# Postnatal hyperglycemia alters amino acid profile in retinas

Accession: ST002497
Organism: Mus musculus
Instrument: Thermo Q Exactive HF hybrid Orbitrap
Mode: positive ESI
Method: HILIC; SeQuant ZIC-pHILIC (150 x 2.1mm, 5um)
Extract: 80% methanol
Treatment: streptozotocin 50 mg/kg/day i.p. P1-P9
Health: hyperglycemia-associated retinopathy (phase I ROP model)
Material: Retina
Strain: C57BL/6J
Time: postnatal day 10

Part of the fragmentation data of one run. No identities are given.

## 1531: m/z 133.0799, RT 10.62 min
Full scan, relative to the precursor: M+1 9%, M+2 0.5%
mass/charge	Abund
91.0588	999
133.0812	901
90.0555	603
87.0645	44
105.0008	41
87.0557	26
116.0545	25

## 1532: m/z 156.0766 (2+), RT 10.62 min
mass/charge	Abund
110.0717	999
156.0768	255
83.0610	166
93.0454	104
95.0611	53
82.0533	42
56.0502	34
68.0501	22

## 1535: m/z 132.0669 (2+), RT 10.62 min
mass/charge	Abund
90.0555	999
87.0560	33
86.0607	30
114.0666	23

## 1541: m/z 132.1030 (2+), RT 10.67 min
mass/charge	Abund
90.0555	999
87.0561	38
86.0608	30
114.0663	22

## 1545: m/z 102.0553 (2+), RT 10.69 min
mass/charge	Abund
56.0502	999
102.0555	82
84.0449	60
58.0659	28
74.0970	27

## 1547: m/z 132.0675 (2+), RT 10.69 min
mass/charge	Abund
90.0555	999
87.0558	40
86.0606	21

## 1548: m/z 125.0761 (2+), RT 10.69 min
mass/charge	Abund
78.0678	999
60.0573	833
107.0658	298
84.0446	52
91.4547	42
131.6787	41
92.7838	41
58.3465	39
62.7516	36

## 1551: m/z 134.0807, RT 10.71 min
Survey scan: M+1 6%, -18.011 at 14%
mass/charge	Abund
92.0598	999
134.0813	706
91.0586	139
90.0555	26
73.9408	24

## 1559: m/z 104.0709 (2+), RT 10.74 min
mass/charge	Abund
60.0815	999
86.0606	197
58.0659	186
57.0341	139
104.0712	107
65.2321	80
70.4776	72
79.2227	70
53.9938	69
59.0740	66

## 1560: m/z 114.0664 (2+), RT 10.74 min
mass/charge	Abund
114.0665	999
86.0719	162
68.0502	109
72.0451	44
85.8476	24
50.7306	24
77.6773	22

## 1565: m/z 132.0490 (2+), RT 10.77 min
mass/charge	Abund
90.0555	999
87.0560	40
114.0667	21

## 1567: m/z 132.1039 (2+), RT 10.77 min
mass/charge	Abund
90.0555	999
87.0559	34

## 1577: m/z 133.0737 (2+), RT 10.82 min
mass/charge	Abund
91.0588	999
90.0556	562
88.0590	39
115.0707	24

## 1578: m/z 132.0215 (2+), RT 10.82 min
mass/charge	Abund
90.0555	999
87.0560	36
114.0666	22

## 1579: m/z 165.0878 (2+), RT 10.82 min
mass/charge	Abund
118.0795	999
165.0882	360
89.0685	192
100.0562	118
102.0717	58
60.0574	46
88.0606	44
87.0526	23

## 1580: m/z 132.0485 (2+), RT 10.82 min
mass/charge	Abund
90.0555	999
87.0559	37
114.0665	22

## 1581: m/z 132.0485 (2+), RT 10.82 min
mass/charge	Abund
90.0556	999
87.0560	33
114.0667	22

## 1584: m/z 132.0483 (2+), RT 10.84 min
mass/charge	Abund
90.0555	999
87.0560	33

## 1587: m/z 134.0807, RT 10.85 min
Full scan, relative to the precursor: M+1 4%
mass/charge	Abund
92.0598	999
134.0813	771
91.0589	153
90.0555	21
87.0559	20

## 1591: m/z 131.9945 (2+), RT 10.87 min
mass/charge	Abund
90.0556	999
87.0560	37
114.0665	23

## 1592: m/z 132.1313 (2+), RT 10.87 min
mass/charge	Abund
90.0556	999
87.0559	39
114.0665	21

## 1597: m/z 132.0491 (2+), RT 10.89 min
mass/charge	Abund
90.0556	999
87.0560	39
114.0668	22

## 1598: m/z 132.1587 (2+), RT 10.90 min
mass/charge	Abund
90.0556	999
87.0560	38
114.0668	27

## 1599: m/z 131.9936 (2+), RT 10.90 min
mass/charge	Abund
90.0556	999
87.0560	39
114.0665	23

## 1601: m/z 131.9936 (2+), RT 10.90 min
mass/charge	Abund
90.0556	999
87.0560	39
114.0665	26

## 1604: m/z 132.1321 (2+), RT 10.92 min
mass/charge	Abund
90.0555	999
87.0558	33
114.0661	23

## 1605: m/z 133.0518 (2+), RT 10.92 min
mass/charge	Abund
91.0588	999
90.0556	567
88.0594	35
115.0704	24

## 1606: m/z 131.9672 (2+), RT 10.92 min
mass/charge	Abund
90.0555	999
87.0559	36
114.0667	27

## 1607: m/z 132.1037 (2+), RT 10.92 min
mass/charge	Abund
90.0555	999
87.0559	38
114.0666	24

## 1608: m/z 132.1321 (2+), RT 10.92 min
mass/charge	Abund
90.0555	999
87.0560	38
114.0666	24

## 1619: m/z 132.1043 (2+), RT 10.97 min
mass/charge	Abund
90.0556	999
87.0560	38
114.0664	21

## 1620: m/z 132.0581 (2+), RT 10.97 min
mass/charge	Abund
90.0556	999
87.0559	37
114.0666	23

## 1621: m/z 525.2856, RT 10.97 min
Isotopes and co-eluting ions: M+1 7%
mass/charge	Abund
132.0769	999
263.1464	781
90.0556	314
394.2164	93
216.2538	30

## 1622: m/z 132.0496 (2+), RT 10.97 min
mass/charge	Abund
90.0556	999
87.0559	33
114.0667	24

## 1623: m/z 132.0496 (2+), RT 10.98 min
mass/charge	Abund
90.0555	999
87.0559	36
114.0666	24

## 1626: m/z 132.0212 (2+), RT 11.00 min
mass/charge	Abund
90.0555	999
87.0559	37
114.0665	22

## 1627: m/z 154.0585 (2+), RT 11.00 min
mass/charge	Abund
136.0482	999
154.0583	50
77.2820	28

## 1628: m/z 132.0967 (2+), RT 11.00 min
mass/charge	Abund
90.0555	999
87.0559	34
114.0665	25

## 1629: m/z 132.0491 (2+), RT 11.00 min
mass/charge	Abund
90.0555	999
87.0560	37
114.0666	23

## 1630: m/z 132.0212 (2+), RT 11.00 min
mass/charge	Abund
90.0555	999
87.0559	36
114.0665	23

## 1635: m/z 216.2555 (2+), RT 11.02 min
mass/charge	Abund
211.2458	999
211.2213	155
62.6571	60
179.1828	55
226.7638	54
57.8968	53
145.9096	53
103.9142	51
74.4042	51
129.7743	51

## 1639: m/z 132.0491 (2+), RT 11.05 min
mass/charge	Abund
90.0556	999
87.0559	36
114.0664	23

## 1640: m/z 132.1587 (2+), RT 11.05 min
mass/charge	Abund
90.0555	999
87.0560	37
114.0663	21

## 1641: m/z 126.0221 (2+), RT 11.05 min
mass/charge	Abund
126.0222	999
108.0119	546
133.8403	18
63.5522	17
70.3889	14
107.4138	14
52.5060	14

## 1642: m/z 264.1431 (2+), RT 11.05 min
mass/charge	Abund
132.0769	999
133.0811	763
90.0556	172
91.0587	84
216.2627	36

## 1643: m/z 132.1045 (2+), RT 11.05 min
mass/charge	Abund
90.0555	999
87.0559	40
114.0666	22

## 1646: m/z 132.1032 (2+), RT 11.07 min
mass/charge	Abund
90.0555	999
87.0559	36
114.0667	22

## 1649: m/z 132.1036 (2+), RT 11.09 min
mass/charge	Abund
90.0556	999
87.0558	34
114.0664	24

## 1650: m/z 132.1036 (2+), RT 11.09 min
mass/charge	Abund
90.0556	999
87.0559	35
114.0666	23

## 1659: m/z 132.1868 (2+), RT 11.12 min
mass/charge	Abund
90.0555	999
87.0559	38
114.0665	24

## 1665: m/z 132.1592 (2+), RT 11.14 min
mass/charge	Abund
90.0556	999
87.0561	36
114.0672	26

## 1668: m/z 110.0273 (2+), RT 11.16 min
mass/charge	Abund
92.0170	999
110.0274	643
83.0610	391
93.0453	267
56.0503	93
81.0455	30
82.0533	25

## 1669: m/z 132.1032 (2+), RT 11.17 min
mass/charge	Abund
90.0555	999
87.0560	34

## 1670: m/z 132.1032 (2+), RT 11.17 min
mass/charge	Abund
90.0556	999
87.0560	38
114.0666	20

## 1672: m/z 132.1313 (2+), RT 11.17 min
mass/charge	Abund
90.0555	999
87.0559	40

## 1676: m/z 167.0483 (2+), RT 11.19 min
mass/charge	Abund
126.0222	999
108.0119	111

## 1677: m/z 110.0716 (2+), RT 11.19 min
mass/charge	Abund
92.0171	999
110.0717	401
83.0611	279
93.0454	210
56.0503	67
81.0455	30
74.0066	26
82.0532	23

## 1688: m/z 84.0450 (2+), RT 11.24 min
mass/charge	Abund
84.0450	999
56.0502	539

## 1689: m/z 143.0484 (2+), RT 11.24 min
mass/charge	Abund
126.0221	999
133.8443	568
70.3995	367
72.1060	353

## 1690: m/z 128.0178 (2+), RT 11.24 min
mass/charge	Abund
128.0178	999
110.0077	530
110.9915	23
108.0116	18

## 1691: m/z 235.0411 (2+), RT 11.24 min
mass/charge	Abund
110.0274	999
92.0171	104
216.5235	31

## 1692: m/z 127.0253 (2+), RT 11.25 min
mass/charge	Abund
127.0261	999
109.0162	446
85.0515	54
108.0122	27
78.2660	24
88.3554	20
107.4306	20
91.8291	18
54.0741	18
99.1153	18

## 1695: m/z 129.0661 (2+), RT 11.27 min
mass/charge	Abund
83.0611	999
129.0662	256
56.0504	77
111.0109	22

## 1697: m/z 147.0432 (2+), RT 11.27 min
mass/charge	Abund
84.0450	999
130.0500	649
56.0503	70
101.0715	41

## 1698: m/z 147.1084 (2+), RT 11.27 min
mass/charge	Abund
84.0451	999
130.0501	607
56.0503	85
101.0715	43
102.0555	29

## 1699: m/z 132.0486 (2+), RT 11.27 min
mass/charge	Abund
90.0556	999
87.0559	36
114.0669	20

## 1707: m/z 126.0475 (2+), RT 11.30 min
mass/charge	Abund
108.0118	999
108.9957	48

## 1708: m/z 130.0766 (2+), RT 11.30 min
mass/charge	Abund
84.0450	999
56.0502	63
85.0290	50
102.0555	27

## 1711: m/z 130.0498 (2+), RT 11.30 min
mass/charge	Abund
84.0450	999
130.0500	244
56.0502	60
85.0291	44
102.0555	28

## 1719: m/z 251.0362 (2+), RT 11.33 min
mass/charge	Abund
126.0221	999
108.0118	53

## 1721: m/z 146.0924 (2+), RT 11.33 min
mass/charge	Abund
146.0924	999
87.0447	639
86.0607	496
60.0564	171
104.0711	156
128.0820	107
69.0341	80
111.0557	61
129.0658	45
56.0502	15

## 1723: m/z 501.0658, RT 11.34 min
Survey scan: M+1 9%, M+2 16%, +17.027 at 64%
mass/charge	Abund
126.0221	999
251.0366	601
376.0510	449
108.0118	127
501.0661	36

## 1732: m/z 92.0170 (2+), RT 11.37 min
mass/charge	Abund
92.0168	999
74.0064	949
88.2095	478
60.0415	416

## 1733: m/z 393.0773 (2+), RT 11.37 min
mass/charge	Abund
217.1859	999
126.0222	986
251.0359	886
213.5851	221
115.4048	209
229.2153	205
157.0722	202
217.4374	202
130.9711	197
157.0856	192

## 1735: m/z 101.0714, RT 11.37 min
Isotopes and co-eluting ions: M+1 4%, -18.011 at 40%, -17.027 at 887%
mass/charge	Abund
84.0451	999
56.0503	366

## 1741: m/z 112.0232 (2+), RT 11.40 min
mass/charge	Abund
94.0129	999
112.0233	725
95.0611	124
84.0451	108
76.0024	71
125.5407	68
60.7687	63
116.2231	58
85.5582	56

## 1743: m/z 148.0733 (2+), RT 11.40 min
mass/charge	Abund
85.0483	999
131.0537	819
84.0451	505
130.0501	88
57.0536	60
56.0502	57
102.0746	55
102.0555	46
103.0590	24

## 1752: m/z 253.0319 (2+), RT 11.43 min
mass/charge	Abund
126.0222	999
128.0178	917
108.0118	61
110.0077	53
216.3833	52
216.3579	22

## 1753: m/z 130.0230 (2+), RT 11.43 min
mass/charge	Abund
84.0450	999
56.0502	71
85.0290	52
102.0555	26

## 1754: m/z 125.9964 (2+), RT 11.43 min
mass/charge	Abund
108.0118	999
108.9956	43

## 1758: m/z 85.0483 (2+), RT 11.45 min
mass/charge	Abund
85.0483	999
57.0536	503
56.0502	143
88.7948	34
51.5135	33

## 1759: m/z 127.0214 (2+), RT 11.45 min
mass/charge	Abund
109.0162	999
85.0514	40
70.7418	31
79.9755	30
84.1488	29
109.9993	29
73.6079	28
62.4750	27
75.3026	27
72.1027	25

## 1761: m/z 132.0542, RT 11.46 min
mass/charge	Abund
90.0556	999
84.0451	49
87.0560	36
72.0563	36
114.0665	33
115.0504	24
86.0492	22

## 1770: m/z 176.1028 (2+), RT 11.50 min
mass/charge	Abund
176.1030	999
130.0977	322
71.0499	260
70.0659	81
60.0563	75
134.0808	58
134.0451	48
88.0396	46
117.0550	38
159.0765	20

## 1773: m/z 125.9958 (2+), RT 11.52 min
mass/charge	Abund
108.0118	999
108.9957	48

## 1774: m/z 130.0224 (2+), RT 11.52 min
mass/charge	Abund
84.0450	999
56.0503	65
85.0290	49
102.0554	25

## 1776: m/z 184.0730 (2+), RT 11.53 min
mass/charge	Abund
184.0733	999
86.0970	372
125.0000	198
98.9846	149
71.0737	95
60.0815	90
104.1073	15
56.0502	15
58.0659	9

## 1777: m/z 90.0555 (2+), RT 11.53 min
mass/charge	Abund
72.0814	999
90.0556	516
72.0451	365
70.0659	166
67.7578	147
51.3230	141
109.2159	138
63.0677	136
63.7208	126

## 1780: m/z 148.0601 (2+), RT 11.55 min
mass/charge	Abund
84.0450	999
85.0483	249
102.0555	239
130.0501	219
131.0537	187
56.0503	101
148.0605	67

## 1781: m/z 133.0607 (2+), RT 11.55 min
mass/charge	Abund
74.0244	999
91.0588	819
87.0561	519
90.0555	394
133.0606	162
88.0398	126
91.0526	118
116.0344	95
72.0563	77
73.0596	55

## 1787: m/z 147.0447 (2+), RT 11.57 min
mass/charge	Abund
84.0451	999
130.0501	647
56.0502	68
101.0716	56
102.0555	25

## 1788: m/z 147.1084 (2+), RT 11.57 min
mass/charge	Abund
84.0451	999
130.0501	678
56.0502	62
101.0715	44
102.0556	31

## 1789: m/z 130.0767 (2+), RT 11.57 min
mass/charge	Abund
84.0450	999
56.0503	63
85.0291	47
102.0555	26

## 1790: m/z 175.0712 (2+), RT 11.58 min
mass/charge	Abund
175.0714	999
84.0451	643
157.0609	614
130.0501	281
129.0661	280
83.0609	249
111.0558	207
56.0502	191
68.0501	83
102.0553	76

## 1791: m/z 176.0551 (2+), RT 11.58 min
mass/charge	Abund
130.0977	999
71.0499	820
134.0449	326
88.0399	274
60.0564	247
70.0658	244
134.0813	202
74.0243	118
117.0549	115
116.0344	95

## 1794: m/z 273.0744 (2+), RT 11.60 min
mass/charge	Abund
148.0605	999
84.0450	468
130.0501	200
215.5755	107
102.0549	88
215.6014	65
157.0796	42
56.0502	41
203.6976	29
85.7855	28

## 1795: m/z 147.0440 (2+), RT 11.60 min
mass/charge	Abund
84.0450	999
130.0500	633
56.0502	74
101.0715	43
102.0556	21

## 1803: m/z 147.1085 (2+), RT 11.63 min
mass/charge	Abund
84.0451	999
130.0501	665
56.0504	64
101.0713	61
102.0552	25

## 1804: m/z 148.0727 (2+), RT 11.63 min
mass/charge	Abund
84.0450	999
102.0555	266
130.0501	246
56.0503	84
85.0483	41
131.0538	34
85.0291	21

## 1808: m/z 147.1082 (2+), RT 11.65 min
mass/charge	Abund
84.0451	999
130.0501	692
56.0503	92
101.0714	65

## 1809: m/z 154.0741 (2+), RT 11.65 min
mass/charge	Abund
89.0555	999
136.0638	296
107.0658	267
60.0574	143
154.0746	101

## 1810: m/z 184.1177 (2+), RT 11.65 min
mass/charge	Abund
86.0971	999
125.0001	546
98.9847	379
60.0816	245
71.0737	229
104.1075	46
56.0502	38

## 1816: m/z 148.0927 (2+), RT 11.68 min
mass/charge	Abund
84.0450	999
102.0555	250
130.0501	213
56.0503	84

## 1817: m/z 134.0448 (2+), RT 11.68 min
mass/charge	Abund
74.0243	999
88.0399	694
116.0343	78
134.0446	57
70.0295	49
154.8523	32
66.5216	29
68.3497	29

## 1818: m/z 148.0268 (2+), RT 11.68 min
mass/charge	Abund
84.0450	999
102.0554	257
130.0500	240
56.0502	101
85.0290	20

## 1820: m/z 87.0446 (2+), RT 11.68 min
mass/charge	Abund
87.0447	999
70.0375	122
69.0341	19
69.0536	11

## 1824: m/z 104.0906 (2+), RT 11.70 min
mass/charge	Abund
87.0447	999
69.0342	335
86.0607	224
68.0502	31

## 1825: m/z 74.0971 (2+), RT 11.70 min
mass/charge	Abund
74.0971	999
57.0709	24
56.0502	19
78.5870	15
87.5779	15
69.1587	14
77.3214	14
69.2866	14
61.5949	14

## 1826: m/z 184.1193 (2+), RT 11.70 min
mass/charge	Abund
86.0970	999
125.0000	546
98.9846	477
71.0736	263
60.0815	242
104.1073	48
56.0502	45
58.0659	22

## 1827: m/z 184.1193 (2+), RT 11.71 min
mass/charge	Abund
86.0970	999
125.0000	530
98.9846	374
60.0815	246
71.0736	218
104.1074	37
56.0503	28

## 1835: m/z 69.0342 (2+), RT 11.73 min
mass/charge	Abund
69.0342	999
53.0030	45
50.4848	10
60.9048	9
87.9627	9
70.8648	9
64.2980	8
72.3095	7

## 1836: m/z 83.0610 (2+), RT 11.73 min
mass/charge	Abund
83.0608	999
56.5473	504

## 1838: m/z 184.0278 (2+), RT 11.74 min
mass/charge	Abund
86.0971	999
125.0001	539
98.9847	459
71.0737	278
60.0816	256
104.1074	43
56.0503	38
58.0659	22

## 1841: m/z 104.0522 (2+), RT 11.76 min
mass/charge	Abund
87.0447	999
69.0342	381
86.0607	229
68.0502	28

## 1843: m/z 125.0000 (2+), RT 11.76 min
mass/charge	Abund
125.0001	999
98.9847	884
88.3571	33
115.4161	31
100.5290	31
141.5108	29
69.8116	29
63.8911	28
63.3825	28
135.3135	24

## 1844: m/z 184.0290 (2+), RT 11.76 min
mass/charge	Abund
86.0970	999
125.0000	524
98.9846	403
60.0815	226
71.0736	224
104.1075	41
56.0502	31

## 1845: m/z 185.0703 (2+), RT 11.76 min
mass/charge	Abund
87.1003	999
98.9846	506
125.0000	358
126.0035	241
72.0770	201
61.0848	137
60.0815	95
71.0736	62
105.1109	35
86.0969	33

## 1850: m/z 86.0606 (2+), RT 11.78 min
mass/charge	Abund
69.0342	999
86.0606	439
68.0502	60
